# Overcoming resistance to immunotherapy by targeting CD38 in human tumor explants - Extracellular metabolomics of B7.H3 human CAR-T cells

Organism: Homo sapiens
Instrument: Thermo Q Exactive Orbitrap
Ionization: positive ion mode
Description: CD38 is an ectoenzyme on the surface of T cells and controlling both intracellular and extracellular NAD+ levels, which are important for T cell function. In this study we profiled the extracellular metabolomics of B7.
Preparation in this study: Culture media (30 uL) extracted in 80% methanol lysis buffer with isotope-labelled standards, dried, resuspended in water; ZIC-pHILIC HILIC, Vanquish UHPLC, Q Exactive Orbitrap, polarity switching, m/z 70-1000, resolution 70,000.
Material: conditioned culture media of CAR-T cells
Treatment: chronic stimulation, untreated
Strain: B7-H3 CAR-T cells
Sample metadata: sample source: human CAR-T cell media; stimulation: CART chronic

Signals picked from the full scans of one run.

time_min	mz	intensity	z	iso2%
7.43	117.068	5.8e6	-	-
7.43	241.155	3.5e6	1	-
7.47	116.104	3.9e6	-	-
7.56	247.092	1.2e7	1	-
7.56	189.123	7.5e6	1	-
7.56	145.100	5.4e6	-	-
7.58	256.093	1.6e7	1	-
7.60	170.092	9.3e7	-	-
7.60	123.044	4.6e7	1	-
7.60	122.081	2.7e7	1	-
7.60	118.086	1.6e7	-	-
7.62	119.049	2.4e7	1	-
7.62	121.065	4.0e6	1	-
7.64	182.081	4.4e8	1	1
7.64	136.076	1.2e8	1	-
7.64	165.055	1.1e8	1	1
7.64	192.109	3.7e7	-	-
7.64	147.044	2.4e7	1	-
7.64	575.130	2.0e7	1	13
7.64	263.076	1.5e7	-	-
7.64	229.155	1.2e7	1	-
7.64	145.100	8.4e6	-	-
7.64	174.085	7.7e6	-	-
7.64	118.065	6.8e6	1	-
7.66	171.096	8.1e6	-	-
7.66	245.066	5.2e6	-	-
7.72	146.081	2.8e7	1	-
7.72	189.087	5.7e6	1	-
7.72	128.071	4.7e6	-	-
7.76	115.050	3.9e6	-	-
7.78	133.061	5.3e6	1	-
7.83	344.134	4.0e7	1	3
7.83	326.123	9.9e6	1	-
7.85	162.113	4.2e8	1	1
7.85	148.043	5.4e6	1	5
7.87	160.133	1.0e7	1	-
7.87	219.098	9.0e6	1	-
7.87	104.071	5.6e6	-	-
7.89	146.118	3.0e7	1	-
7.89	263.124	1.6e7	-	-
7.91	233.113	5.3e6	1	-
7.95	144.102	1.8e7	1	-
7.95	217.082	8.0e6	1	-
8.01	203.053	1.0e7	1	-
8.01	234.077	4.1e6	-	-
8.04	175.108	1.7e8	1	1
8.04	391.102	3.0e7	1	3
8.04	390.106	7.7e6	-	-
8.04	407.076	6.2e6	1	9
8.04	385.150	3.9e6	-	-
8.06	274.103	2.7e7	1	-
8.06	386.147	1.5e7	1	3
8.06	171.113	6.6e6	-	-
8.06	180.087	6.2e6	1	-
8.06	279.101	5.5e6	1	-
8.06	230.114	4.2e6	-	-
8.10	297.094	4.0e6	1	10
8.12	104.071	2.3e7	1	-
8.12	148.097	1.7e7	1	-
8.12	74.097	4.2e6	1	-
8.14	130.086	4.1e6	1	-
8.16	306.058	1.5e7	1	9
8.16	204.098	3.8e6	1	-
8.18	229.082	7.3e6	1	-
8.20	118.086	9.6e6	-	-
8.20	256.082	4.6e6	1	-
8.22	192.087	4.0e6	1	-
8.24	249.108	3.6e7	1	1
8.24	328.106	1.5e7	1	4
8.24	311.037	5.3e6	1	10
8.29	118.086	8.6e6	-	-
8.29	202.082	8.6e6	1	-
8.29	419.164	6.5e6	1	4
8.31	166.053	2.4e8	1	4
8.31	149.027	2.5e7	1	4
8.31	274.092	2.0e7	1	-
8.31	314.085	9.7e6	1	-
8.33	188.035	8.3e6	1	5
8.33	172.067	6.3e6	-	-
8.37	247.129	8.2e6	1	-
8.39	229.129	4.3e7	1	1
8.45	203.066	9.2e6	1	-
8.45	118.086	7.9e6	-	-
8.45	230.114	5.8e6	-	-
8.45	90.055	4.7e6	-	-
8.47	214.071	1.4e7	1	-
8.47	187.072	8.5e6	1	-
8.47	185.056	3.5e6	1	-
8.49	174.087	5.3e7	1	-
8.49	168.077	1.1e7	1	-
8.50	259.092	9.1e6	1	-
8.50	132.066	5.5e6	1	-
8.52	247.140	4.5e7	1	1
8.52	205.068	2.1e7	1	-
8.52	259.140	5.7e6	1	-
8.52	260.070	4.8e6	1	-
8.54	244.082	6.0e7	1	1
8.54	229.118	1.8e7	1	3
8.54	217.082	1.6e7	1	-
8.54	148.097	9.9e6	1	-
8.54	155.045	7.7e6	1	-
8.54	104.071	7.1e6	-	-
8.54	277.103	5.1e6	1	-
8.56	194.103	7.4e7	1	1
8.56	176.092	3.7e7	1	1
8.56	134.081	3.5e6	-	-
8.58	212.095	7.8e7	1	4
8.58	282.118	5.0e7	1	2
8.58	235.093	6.3e6	1	-
8.58	246.097	4.0e6	-	-
8.60	264.108	2.4e7	-	-
8.62	342.120	7.6e6	1	-
8.62	391.102	5.5e6	1	-
8.62	205.118	4.8e6	1	-
8.66	219.098	1.0e7	1	-
8.66	302.071	9.6e6	1	5
8.66	385.150	6.1e6	-	-
8.66	319.077	6.0e6	1	-
8.68	104.107	6.0e7	-	-
8.68	386.147	2.2e7	1	3
8.70	294.118	1.3e7	1	2
8.70	276.108	4.5e6	1	-
8.70	202.035	4.3e6	1	-
8.72	130.050	7.6e6	-	-
8.73	158.118	5.8e6	1	-
8.75	180.087	7.9e6	-	-
8.75	264.054	3.8e6	-	-
8.79	104.107	5.6e8	-	-
8.79	118.079	3.8e6	-	-
8.81	713.067	2.3e7	1	79
8.81	711.070	2.0e7	1	-
8.81	102.055	1.5e7	-	-
8.81	709.073	1.1e7	1	-
8.81	133.069	1.0e7	-	-
8.81	198.097	8.0e6	-	-
8.81	86.060	7.3e6	-	-
8.81	499.057	6.1e6	-	-
8.81	446.054	5.3e6	-	-
8.83	156.077	8.6e8	1	-
8.83	717.061	1.0e7	1	41
8.83	501.055	4.5e6	-	-
8.83	340.047	4.3e6	-	-
8.85	133.074	8.0e6	-	-
8.85	444.057	4.9e6	-	-
8.85	338.050	4.8e6	-	-
8.85	497.061	4.8e6	-	-
8.87	104.107	1.0e9	1	-
8.87	120.066	1.8e8	1	-
8.87	105.110	6.1e7	1	-
8.87	102.055	2.7e7	1	-
8.87	74.060	1.5e7	1	-
8.87	130.050	1.3e7	1	19
8.87	292.156	7.1e6	1	-
8.87	448.051	3.5e6	-	-
8.89	156.077	9.5e8	1	-
8.89	110.071	1.5e8	1	-
8.89	165.088	8.2e7	-	-
8.89	157.074	9.7e6	1	-
8.89	125.076	8.6e6	-	-
8.91	118.079	1.6e7	-	-
8.93	132.076	9.4e8	1	1
8.93	258.110	5.1e8	1	1
8.93	133.080	4.3e7	1	-
8.93	178.059	1.8e7	1	-
8.93	111.055	6.5e6	-	-
8.94	132.066	1.2e9	1	1
8.94	265.112	9.2e7	1	4
8.94	86.060	4.3e7	1	-
8.94	122.071	2.7e7	1	-
8.94	114.055	2.3e7	1	-
8.94	441.163	2.2e7	1	-
8.94	114.066	1.2e7	-	-
8.94	144.048	1.2e7	-	-
8.94	133.074	9.6e6	-	-
8.94	446.159	7.2e6	1	-
8.94	139.098	4.4e6	-	-
8.94	164.085	4.2e6	-	-
8.96	90.055	7.4e7	1	-
8.96	162.076	9.0e6	1	-
8.98	146.081	9.5e6	-	-
8.98	144.066	4.6e6	-	-
9.00	129.066	7.6e7	1	-
9.00	164.092	7.2e6	-	-
9.02	83.060	4.6e6	-	-
9.02	94.062	3.9e6	-	-
9.04	90.055	8.9e7	1	-
9.06	217.130	1.2e7	1	-
9.08	309.129	4.9e7	1	2
9.08	229.130	2.9e7	1	-
9.08	291.119	5.9e6	1	-
9.10	176.092	3.3e7	1	-
9.12	313.052	5.1e6	1	9
9.12	319.039	4.8e6	1	11
9.14	297.057	4.9e7	1	8
9.14	391.102	3.9e7	1	3
9.14	203.053	2.0e7	1	-
9.14	386.146	1.8e7	1	3
9.14	390.106	1.0e7	-	-
9.14	407.076	5.8e6	1	-
9.14	307.026	5.7e6	1	-
